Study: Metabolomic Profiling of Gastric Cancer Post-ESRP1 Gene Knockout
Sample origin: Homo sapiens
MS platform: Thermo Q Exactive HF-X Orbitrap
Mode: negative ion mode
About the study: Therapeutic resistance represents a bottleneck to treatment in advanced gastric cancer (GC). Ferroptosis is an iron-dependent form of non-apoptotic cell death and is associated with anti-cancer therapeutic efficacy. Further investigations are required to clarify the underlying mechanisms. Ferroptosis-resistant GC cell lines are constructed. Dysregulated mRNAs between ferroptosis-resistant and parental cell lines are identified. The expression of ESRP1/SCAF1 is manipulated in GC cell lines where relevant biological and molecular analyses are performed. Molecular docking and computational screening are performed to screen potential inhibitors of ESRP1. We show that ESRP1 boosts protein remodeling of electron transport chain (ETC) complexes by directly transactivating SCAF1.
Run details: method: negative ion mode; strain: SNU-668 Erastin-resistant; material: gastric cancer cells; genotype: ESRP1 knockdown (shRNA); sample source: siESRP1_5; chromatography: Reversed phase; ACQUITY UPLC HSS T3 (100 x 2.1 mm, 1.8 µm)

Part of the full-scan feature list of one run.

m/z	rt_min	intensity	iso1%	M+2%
300.832	0.01	3.7e6	-	-
334.863	0.01	3.3e6	-	-
134.864	0.01	3.1e6	-	-
338.859	0.01	2.5e6	-	-
196.894	0.01	2.1e6	-	-
324.834	0.01	2.0e6	-	-
290.803	0.01	1.7e6	-	-
335.861	0.01	1.6e6	-	-
199.886	0.01	1.5e6	-	-
252.829	0.01	1.2e6	-	-
194.924	0.01	8.4e5	-	-
163.928	0.01	5.7e5	-	-
288.806	0.02	2.7e6	-	-
231.931	0.02	2.3e6	-	-
310.864	0.02	1.6e6	-	-
105.935	0.02	1.5e6	-	-
144.942	0.02	1.3e6	-	-
296.839	0.02	1.3e6	-	-
450.838	0.02	1.1e6	-	-
87.924	0.02	1.0e6	-	-
106.943	0.02	9.1e5	-	-
191.928	0.02	7.6e5	-	-
187.941	0.02	3.4e5	-	-
240.911	0.02	8.9e5	-	-
153.899	0.02	8.1e5	-	-
442.807	0.02	3.8e5	-	-
440.810	0.02	8.7e5	-	-
333.791	0.02	4.4e5	-	-
214.879	0.03	1.3e6	-	-
186.933	0.03	3.2e5	-	-
158.846	0.03	1.7e6	-	-
191.854	0.03	9.2e5	-	-
296.743	0.03	4.8e5	-	-
267.848	0.04	2.9e5	-	-
219.845	0.04	3.8e5	-	-
159.859	0.05	1.1e6	-	-
161.849	0.05	4.9e5	-	-
181.838	0.05	4.0e5	-	-
265.851	0.05	3.9e5	-	-
208.836	0.05	3.0e5	-	-
157.862	0.06	1.8e6	-	-
177.844	0.06	1.1e6	-	-
179.841	0.06	1.1e6	-	-
118.926	0.06	8.3e5	-	-
125.872	0.06	5.5e5	-	-
163.846	0.06	4.4e5	-	-
127.869	0.06	3.9e5	-	-
130.086	0.07	1.3e6	-	-
221.851	0.07	7.4e5	-	-
211.830	0.07	4.6e5	-	-
290.854	0.07	4.2e5	-	-
120.954	0.07	6.8e5	-	-
203.798	0.07	3.4e5	-	-
193.815	0.07	2.0e6	-	-
203.844	0.07	8.3e5	-	-
274.956	0.07	3.4e5	-	-
280.825	0.07	2.9e5	-	-
130.983	0.08	1.0e6	-	-
173.925	0.08	2.2e6	-	-
99.925	0.08	1.8e6	-	-
231.909	0.08	2.9e5	-	-
118.926	0.09	1.7e6	-	-
198.808	0.09	9.7e5	-	-
217.854	0.09	3.6e5	-	-
134.894	0.09	2.5e6	-	-
144.923	0.09	1.6e6	-	-
174.886	0.09	7.8e5	-	-
136.891	0.09	7.7e5	-	-
200.805	0.09	4.2e5	-	-
297.733	0.09	3.6e5	19	55
153.868	0.09	2.1e6	-	-
216.853	0.09	1.8e6	-	-
155.865	0.09	1.3e6	-	-
111.019	0.09	1.1e6	-	-
132.922	0.09	8.6e5	-	-
119.906	0.09	4.8e5	-	-
441.680	0.09	4.5e5	-	-
164.897	0.09	4.2e5	-	-
210.851	0.09	4.1e5	-	-
208.825	0.09	3.4e5	-	-
163.897	0.10	3.4e6	-	-
230.908	0.10	1.2e6	-	-
235.926	0.10	1.1e6	-	-
222.877	0.10	4.5e5	27	-
197.756	0.10	4.1e5	-	-
212.848	0.10	3.3e5	-	-
135.894	0.10	3.1e5	-	-
114.933	0.10	3.1e6	-	-
165.894	0.10	1.2e6	-	-
100.933	0.10	1.1e6	-	-
220.880	0.10	9.7e5	-	-
261.851	0.10	4.3e5	-	-
241.793	0.10	3.7e5	-	-
256.846	0.10	3.5e5	-	-
195.760	0.10	3.1e5	-	-
113.925	0.10	3.1e5	-	-
194.905	0.11	3.6e5	-	-
227.894	0.11	3.1e5	-	-
207.931	0.11	2.0e6	-	-
174.874	0.12	3.6e5	21	-
197.861	0.12	3.6e5	-	-
176.883	0.12	2.9e5	-	-
184.915	0.13	3.4e5	-	-
162.842	0.13	3.4e5	-	-
439.683	0.14	5.2e5	-	-
199.899	0.14	3.9e5	-	-
118.926	0.15	1.3e6	-	-
197.902	0.15	9.5e5	-	-
225.897	0.15	8.2e5	-	-
443.677	0.16	3.1e5	-	-
116.950	0.16	5.3e5	-	-
80.974	0.17	1.5e6	-	-
197.859	0.17	3.2e5	-	-
130.983	0.18	1.0e6	-	-
90.987	0.19	7.0e5	-	-
116.905	0.19	3.8e5	-	-
98.955	0.19	3.7e5	-	-
102.956	0.19	1.4e6	-	-
197.757	0.19	3.0e5	-	-
112.985	0.20	3.5e6	-	-
80.974	0.20	1.3e6	-	-
94.924	0.20	8.4e5	-	-
89.039	0.20	3.1e5	-	-
92.927	0.22	1.3e6	-	-
80.974	0.22	1.5e6	-	-
223.848	0.23	6.7e5	-	-
179.055	0.25	3.1e5	-	-
112.985	0.25	3.7e6	-	-
174.955	0.25	2.0e6	4	-
130.086	0.25	1.3e6	-	-
178.977	0.25	6.3e5	-	-
118.926	0.27	6.2e5	-	-
96.969	0.28	1.2e6	-	-
579.026	0.28	3.7e5	-	-
185.874	0.28	2.9e5	-	-
96.969	0.31	1.2e6	-	-
94.924	0.32	9.8e5	-	-
154.898	0.32	4.1e5	-	-
166.924	0.32	3.6e5	-	-
117.928	0.32	1.9e6	-	-
164.926	0.32	1.0e6	-	-
119.946	0.32	3.0e5	-	-
92.927	0.36	1.2e6	-	-
130.086	0.36	1.2e6	-	-
198.936	0.36	3.2e5	-	-
130.888	0.37	6.7e5	14	47
128.891	0.38	7.0e5	-	-
157.907	0.38	2.9e5	-	-
265.877	0.38	3.6e5	-	-
197.755	0.38	3.1e5	-	-
197.857	0.38	2.8e5	-	-
130.983	0.39	3.3e6	-	-
110.925	0.39	7.1e5	-	-
259.816	0.39	4.9e5	-	-
252.901	0.39	3.3e6	29	103
257.819	0.39	1.6e6	-	-
255.822	0.39	1.5e6	-	-
376.910	0.39	1.2e6	-	-
142.914	0.39	8.5e5	-	-
378.907	0.39	8.1e5	33	-
230.908	0.39	7.5e5	21	-
165.939	0.39	5.9e5	-	-
244.869	0.39	5.8e5	24	37
275.906	0.39	5.6e5	-	-
366.881	0.39	5.4e5	-	-
242.872	0.39	4.1e5	-	-
288.936	0.39	3.6e5	-	-
304.909	0.39	3.5e5	-	-
203.004	0.39	3.4e5	-	-
500.917	0.39	3.2e5	-	-
217.865	0.40	2.3e6	-	-
134.894	0.40	2.1e6	-	-
149.950	0.40	1.9e6	10	33
386.939	0.40	1.8e6	-	-
153.868	0.40	1.8e6	-	-
120.954	0.40	1.7e6	12	41
187.873	0.40	1.7e6	-	-
155.865	0.40	1.2e6	-	-
289.949	0.40	1.2e6	-	-
175.968	0.40	1.1e6	11	14
256.895	0.40	1.1e6	-	-
279.920	0.40	1.0e6	23	39
388.936	0.40	8.7e5	33	-
387.940	0.40	8.1e5	-	-
234.935	0.40	8.0e5	-	-
266.925	0.40	7.4e5	-	-
152.943	0.40	7.1e5	-	-
112.922	0.40	6.2e5	15	26
164.934	0.40	5.5e5	-	-
377.911	0.40	5.2e5	-	-
104.959	0.40	4.1e5	-	-
92.959	0.40	3.4e5	-	-
224.906	0.40	3.2e5	-	-
170.832	0.40	3.6e6	-	-
216.937	0.40	3.2e6	14	50
340.946	0.40	1.8e6	26	22
244.964	0.40	1.2e6	26	47
114.988	0.40	9.1e5	-	-
330.917	0.40	7.7e5	-	-
373.058	0.40	5.6e5	-	-
